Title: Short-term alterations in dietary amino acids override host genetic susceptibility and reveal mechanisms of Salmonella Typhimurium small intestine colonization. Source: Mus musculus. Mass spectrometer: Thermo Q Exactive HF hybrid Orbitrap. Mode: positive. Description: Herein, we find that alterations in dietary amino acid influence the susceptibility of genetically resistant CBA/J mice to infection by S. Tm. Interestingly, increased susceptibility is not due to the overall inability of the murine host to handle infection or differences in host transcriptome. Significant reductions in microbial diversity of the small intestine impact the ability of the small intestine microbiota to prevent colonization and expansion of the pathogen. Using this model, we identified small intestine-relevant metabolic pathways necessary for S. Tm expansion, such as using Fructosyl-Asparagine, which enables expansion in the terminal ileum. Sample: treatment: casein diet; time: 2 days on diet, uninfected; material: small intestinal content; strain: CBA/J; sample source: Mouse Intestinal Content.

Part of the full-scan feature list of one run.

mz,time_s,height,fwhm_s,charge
158.0924,551,1.2e6,3,1
111.0551,551,8.2e5,1,-
175.7075,551,4.2e5,7,-
524.3463,551,3.2e5,5,1
130.0975,551,2.6e6,6,1
177.1231,551,6.7e5,7,1
174.5333,551,4.0e5,7,-
176.1160,552,2.6e6,3,1
389.6953,552,1.1e6,6,2
70.0651,552,4.5e5,3,-
260.1716,552,7.4e5,5,-
523.3421,552,1.7e6,5,-
116.0705,552,1.1e6,5,-
197.1008,552,8.3e5,7,-
697.4534,552,7.2e5,4,1
175.1236,553,1.0e6,4,-
371.2122,553,6.8e5,6,1
446.2830,553,3.3e5,8,-
811.3998,554,1.8e6,12,2
118.0861,554,8.8e5,1,-
175.1147,555,7.3e5,2,-
220.0927,555,3.4e5,5,-
118.0861,555,9.1e5,2,-
618.3202,556,6.4e5,5,1
276.1188,556,1.9e6,5,1
110.0711,556,2.9e6,3,-
333.2129,557,4.1e5,5,-
495.2559,557,3.9e5,4,1
235.0924,558,1.2e6,5,1
118.0861,558,8.9e5,4,-
364.1346,558,5.4e5,6,1
110.0712,558,2.8e6,6,-
162.0760,558,4.6e5,2,-
405.1613,559,3.3e5,7,-
157.0804,559,1.2e6,2,-
247.1036,559,1.1e6,5,1
329.1929,559,6.9e5,6,1
269.0855,559,3.2e5,4,1
273.1687,561,5.3e5,9,-
131.0897,562,1.8e6,2,-
